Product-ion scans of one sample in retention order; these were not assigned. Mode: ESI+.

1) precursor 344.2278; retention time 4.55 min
mass = { 62.9859, 68.0614, 83.8876, 87.0438, 89.0592, 110.0796, 116.0692, 118.0714, 128.0704, 131.9931, 133.0855, 136.0759, 161.9599, 165.0911, 168.1009, 222.0417, 316.1230, 316.1596, 326.1089, 326.1438, 341.1815, 344.2233 };
height = { 5, 5, 7, 6, 20, 5, 6, 5, 8, 5, 16, 8, 5, 5, 6, 6, 5, 10, 9, 17, 5, 100 };

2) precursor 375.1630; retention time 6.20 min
mass = { 259.0787, 287.1088, 303.1408, 315.0959, 343.0938, 375.1618 };
height = { 58, 3, 2, 4, 4, 100 };

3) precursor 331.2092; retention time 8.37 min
mass = { 229.1829, 331.2094 };
height = { 1, 100 };

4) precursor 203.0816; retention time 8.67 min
mass = { 131.0854, 133.0649, 157.0759, 159.0916, 161.0596, 175.0866, 175.1105, 203.0834 };
height = { 5, 4, 5, 48, 5, 100, 3, 65 };

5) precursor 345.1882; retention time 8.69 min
mass = { 273.1674, 274.1708, 345.1908 };
height = { 75, 6, 100 };

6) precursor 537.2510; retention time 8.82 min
mass = { 110.0969 };
height = { 100 };

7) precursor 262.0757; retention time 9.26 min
mass = { 234.0813, 235.0843, 262.0762 };
height = { 58, 5, 100 };

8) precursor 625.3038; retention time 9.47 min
mass = { 122.0711 };
height = { 100 };

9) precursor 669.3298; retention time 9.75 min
mass = { 122.0713 };
height = { 100 };

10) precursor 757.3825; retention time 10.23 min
mass = { 122.0713 };
height = { 100 };

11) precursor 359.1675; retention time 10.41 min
mass = { 95.0857, 107.0855, 161.0964, 185.1330, 197.1330, 201.1285, 241.1598, 271.1369, 281.1911, 285.1237, 285.1501, 287.1463, 299.1052, 299.1669, 299.2027, 305.1921, 313.1491, 323.2021, 327.1355, 341.1454, 341.2147, 359.1723 };
height = { 1, 1, 1, 1, 1, 1, 1, 1, 1, 1, 1, 1, 1, 1, 1, 1, 1, 1, 1, 1, 1, 100 };

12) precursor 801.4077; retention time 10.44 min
mass = { 122.0711 };
height = { 100 };

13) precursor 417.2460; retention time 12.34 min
mass = { 345.1949, 353.1379, 385.1611, 417.2506 };
height = { 1, 1, 1, 100 };

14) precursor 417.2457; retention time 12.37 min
mass = { 385.1600, 417.2498 };
height = { 1, 100 };

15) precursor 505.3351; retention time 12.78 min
mass = { 184.0738, 505.3347 };
height = { 1, 100 };

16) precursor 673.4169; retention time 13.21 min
mass = { 102.0547, 141.1023, 142.1056, 200.0914, 289.2148, 306.2430 };
height = { 3, 100, 6, 5, 5, 9 };

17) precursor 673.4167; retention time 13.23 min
mass = { 141.1023, 142.1057, 200.0915, 289.2150, 306.2430 };
height = { 100, 5, 5, 6, 10 };

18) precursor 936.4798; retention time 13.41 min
mass = { 166.0863, 167.0900, 296.1124, 310.1289, 472.1798 };
height = { 100, 8, 7, 6, 5 };

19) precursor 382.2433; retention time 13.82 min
mass = { 73.0646, 87.0439, 145.0860 };
height = { 98, 13, 100 };

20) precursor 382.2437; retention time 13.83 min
mass = { 73.0646, 87.0438, 145.0859 };
height = { 99, 13, 100 };

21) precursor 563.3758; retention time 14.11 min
mass = { 122.0710, 184.0735, 558.9943, 563.3772 };
height = { 1, 3, 1, 100 };

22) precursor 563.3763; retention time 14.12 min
mass = { 122.0709, 184.0733, 559.0042, 563.3768 };
height = { 1, 2, 1, 100 };

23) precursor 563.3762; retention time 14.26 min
mass = { 104.1074, 184.0733 };
height = { 46, 100 };

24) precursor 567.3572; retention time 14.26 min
mass = { 122.0712, 231.1235, 249.1344, 255.1277, 281.1068, 283.1223, 549.3643 };
height = { 100, 3, 10, 4, 9, 24, 11 };

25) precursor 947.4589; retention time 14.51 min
mass = { 85.0279, 115.0388, 127.0387, 133.0497, 161.0706, 162.0786, 205.0968, 249.0867, 309.1086, 549.3677, 567.2521, 567.2922, 567.3804 };
height = { 5, 4, 4, 4, 6, 5, 15, 8, 4, 15, 6, 10, 100 };

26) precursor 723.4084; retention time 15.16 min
mass = { 116.0711, 121.1013, 125.1081, 141.1021, 142.0864, 175.1488, 207.1394, 236.0682, 271.2066, 288.2346, 303.2345, 320.2588, 378.2899, 429.3185, 573.3676, 573.4590, 583.3409, 708.0840 };
height = { 8, 4, 5, 100, 5, 4, 3, 12, 5, 7, 9, 29, 4, 5, 4, 20, 5, 4 };

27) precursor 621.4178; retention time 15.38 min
mass = { 621.2958, 621.3451, 621.4441, 621.5447 };
height = { 8, 18, 100, 4 };

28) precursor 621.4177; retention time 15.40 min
mass = { 621.2917, 621.3433, 621.4424 };
height = { 7, 16, 100 };

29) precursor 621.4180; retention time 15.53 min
mass = { 184.0724 };
height = { 100 };

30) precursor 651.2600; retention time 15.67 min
mass = { 336.1206, 337.1237, 338.1263 };
height = { 69, 100, 67 };

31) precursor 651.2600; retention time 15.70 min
mass = { 336.1207, 337.1241, 338.1266 };
height = { 74, 100, 65 };

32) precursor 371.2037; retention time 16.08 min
mass = { 201.0741, 268.2636, 371.2042 };
height = { 1, 37, 100 };

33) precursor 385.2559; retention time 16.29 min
mass = { 109.0649, 119.0851, 133.1007, 144.8742, 147.0801, 149.0233, 173.0965, 250.0859, 385.2562 };
height = { 2, 1, 1, 1, 1, 1, 1, 1, 100 };

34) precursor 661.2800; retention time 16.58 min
mass = { 404.1999, 405.2041, 406.2021, 486.2213, 487.2240, 500.2511, 501.2392, 502.2470, 513.2364, 528.2787, 529.2728, 530.2896, 539.2581, 541.2512, 543.2659, 545.2401, 557.2672, 572.2823, 573.2639, 574.2688, 583.2637, 601.2758 };
height = { 13, 12, 24, 18, 41, 17, 37, 31, 23, 15, 39, 10, 38, 12, 17, 10, 36, 13, 37, 100, 24, 60 };

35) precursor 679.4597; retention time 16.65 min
mass = { 104.1066, 184.0733 };
height = { 56, 100 };

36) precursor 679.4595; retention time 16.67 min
mass = { 86.0960, 104.1072, 184.0726, 383.6940, 433.8754, 508.0147, 556.2059 };
height = { 61, 41, 100, 43, 41, 44, 65 };

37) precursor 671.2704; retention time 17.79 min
mass = { 467.2444, 481.2613, 482.2670, 483.2850, 507.2422, 509.2555, 524.2587, 525.2712, 526.2772, 535.2512, 536.2571, 539.2689, 540.2886, 553.1770, 553.2634, 554.2667, 567.2804, 568.2848, 584.2842, 585.2877, 611.2746, 612.2785 };
height = { 11, 20, 23, 8, 8, 16, 11, 77, 36, 17, 18, 9, 13, 11, 100, 50, 17, 10, 37, 17, 18, 10 };

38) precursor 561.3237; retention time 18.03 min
mass = { 561.2160, 561.2555, 561.3428, 561.4335 };
height = { 6, 10, 100, 3 };

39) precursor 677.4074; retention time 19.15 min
mass = { 184.0731 };
height = { 100 };

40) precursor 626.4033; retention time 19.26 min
mass = { 78.9989, 86.0962, 125.0000, 184.0732, 185.0769, 186.0768, 552.2496, 565.2619, 566.2723, 567.2784 };
height = { 5, 12, 9, 100, 33, 13, 5, 5, 14, 6 };

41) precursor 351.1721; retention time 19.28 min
mass = { 131.0862, 133.1015, 183.1171, 185.1331, 186.2072, 209.1345, 227.1438, 243.1397, 261.1501, 262.9208, 291.1733, 305.1540, 323.2237 };
height = { 67, 79, 99, 41, 41, 79, 66, 57, 100, 42, 41, 44, 71 };

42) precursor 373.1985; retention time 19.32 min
mass = { 74.0601, 107.0851, 119.0853, 121.1011, 133.1010, 159.1164, 171.1160, 233.0791, 265.1049, 295.2057, 299.1619, 341.1762, 373.1935 };
height = { 9, 4, 5, 4, 7, 4, 4, 4, 6, 4, 9, 7, 100 };

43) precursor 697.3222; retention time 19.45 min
mass = { 105.0696, 115.0862, 130.0858, 184.0734, 441.1905, 551.2749, 624.3147 };
height = { 35, 94, 100, 57, 35, 55, 88 };

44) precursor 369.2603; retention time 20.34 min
mass = { 201.0733, 369.2611 };
height = { 2, 100 };

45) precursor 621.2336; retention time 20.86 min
mass = { 223.1122, 445.2426, 459.2277, 472.2358, 473.2317, 474.1845, 474.2407, 476.2308, 486.2149, 488.2200, 489.2255, 490.2346, 499.2121, 500.2193, 501.2422, 516.2255, 517.2363, 533.2281, 534.1602, 534.2409, 545.2725, 561.2365 };
height = { 4, 10, 5, 5, 26, 6, 100, 4, 4, 6, 20, 30, 22, 23, 5, 4, 6, 5, 6, 51, 4, 8 };

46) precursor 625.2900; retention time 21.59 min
mass = { 422.2484, 423.2443, 424.2593, 461.2233, 477.2298, 487.2411, 500.2271, 501.2195, 504.2591, 505.2529, 515.2481, 537.2772, 545.2545, 546.2585, 547.1930, 547.2603, 565.2739, 566.2974, 575.2734, 579.3035, 593.2847, 607.3022 };
height = { 6, 9, 5, 8, 5, 7, 5, 12, 5, 16, 5, 26, 10, 15, 8, 100, 8, 14, 31, 6, 6, 16 };

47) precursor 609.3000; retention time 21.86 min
mass = { 461.2273, 462.2326, 463.2395, 475.2398, 547.2729, 548.2915, 549.1711, 549.2110, 549.2954, 577.2935, 581.3270 };
height = { 7, 11, 10, 4, 6, 21, 5, 13, 100, 4, 3 };

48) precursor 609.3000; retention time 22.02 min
mass = { 461.2256, 462.2338, 463.2390, 475.2401, 494.1569, 495.1559, 547.2697, 548.2726, 549.1697, 549.2064, 549.2756, 577.2894 };
height = { 6, 11, 9, 3, 3, 17, 6, 15, 5, 8, 100, 4 };

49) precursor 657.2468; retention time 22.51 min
mass = { 144.1015, 162.1124, 236.1492, 237.1521, 428.3365, 429.3430, 432.3392, 446.2682, 446.3474, 447.3503, 460.3606, 519.2075, 579.1459, 579.2355, 607.2328 };
height = { 13, 3, 100, 11, 23, 9, 5, 4, 77, 22, 8, 3, 3, 25, 12 };

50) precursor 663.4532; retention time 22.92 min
mass = { 327.0771, 383.1405, 439.2030, 440.2056, 495.2656, 496.2697, 551.3267 };
height = { 4, 28, 79, 5, 100, 8, 5 };

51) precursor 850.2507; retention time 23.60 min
mass = { 73.0470, 91.0571, 114.0738, 149.0452, 167.0554, 223.0640, 225.0427, 227.0231, 239.0967, 268.9778, 281.0535, 283.0324, 285.0092, 286.9891, 299.0614, 303.0199, 343.0005, 344.9808, 355.0696, 359.0284, 373.0809, 806.2305 };
height = { 5, 34, 8, 11, 33, 22, 41, 10, 11, 33, 10, 9, 62, 14, 100, 37, 9, 7, 55, 71, 12, 4 };

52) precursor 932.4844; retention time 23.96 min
mass = { 54.0031, 113.9083, 115.0625, 133.9334, 152.0188, 162.2024, 186.8198, 308.7618, 365.0439, 494.1537, 520.1472, 521.1500, 593.1818, 594.1893, 653.2095, 654.2123, 669.8076, 673.2333, 858.2531, 880.2943 };
height = { 4, 5, 5, 4, 5, 5, 5, 5, 4, 22, 100, 85, 14, 51, 20, 20, 5, 4, 5, 5 };

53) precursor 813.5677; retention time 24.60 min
mass = { 447.2182, 461.2343, 462.2406, 507.2758, 534.2789, 535.1693, 535.2065, 535.2865 };
height = { 4, 7, 3, 6, 30, 5, 10, 100 };

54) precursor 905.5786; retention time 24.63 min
mass = { 493.2364, 507.2527, 553.2648, 566.2711, 567.1514, 567.2789, 595.2765, 626.2990, 627.2018, 627.3065 };
height = { 7, 7, 4, 5, 8, 100, 15, 26, 13, 91 };

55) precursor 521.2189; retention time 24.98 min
mass = { 62.0837, 106.9192, 172.9524, 190.9626, 210.9693, 228.9788, 246.9890, 311.1896, 329.2032, 367.1968, 391.1610, 429.1713, 432.8026, 447.1317, 447.1822, 465.2026, 470.2094, 488.2246, 508.6736 };
height = { 3, 3, 13, 18, 11, 41, 26, 24, 9, 4, 7, 15, 3, 5, 100, 9, 5, 3, 3 };

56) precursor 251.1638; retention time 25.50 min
mass = { 139.0385, 149.0226, 149.0960, 163.0750, 163.1111, 173.0949, 173.1318, 177.0903, 177.1265, 187.1122, 191.0692, 191.1061, 193.0502, 195.1015, 205.1218, 209.1317, 219.1374, 223.1124, 223.1531, 233.1164, 233.1527, 251.1623 };
height = { 17, 12, 14, 12, 17, 11, 14, 19, 17, 10, 11, 18, 22, 100, 21, 12, 15, 12, 11, 12, 16, 71 };

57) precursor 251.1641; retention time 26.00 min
mass = { 121.1008, 133.1011, 139.0392, 149.0236, 163.0756, 167.0848, 173.0972, 173.1324, 177.0903, 177.1271, 191.0701, 191.1059, 191.1423, 193.0492, 195.1014, 205.1220, 206.1004, 209.1319, 219.1379, 223.0731, 233.1532, 251.1620 };
height = { 9, 10, 10, 9, 9, 9, 9, 10, 11, 10, 12, 13, 9, 14, 100, 17, 12, 13, 13, 11, 11, 58 };

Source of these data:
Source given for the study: environmental samples
MS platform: Q Exactive
Preparation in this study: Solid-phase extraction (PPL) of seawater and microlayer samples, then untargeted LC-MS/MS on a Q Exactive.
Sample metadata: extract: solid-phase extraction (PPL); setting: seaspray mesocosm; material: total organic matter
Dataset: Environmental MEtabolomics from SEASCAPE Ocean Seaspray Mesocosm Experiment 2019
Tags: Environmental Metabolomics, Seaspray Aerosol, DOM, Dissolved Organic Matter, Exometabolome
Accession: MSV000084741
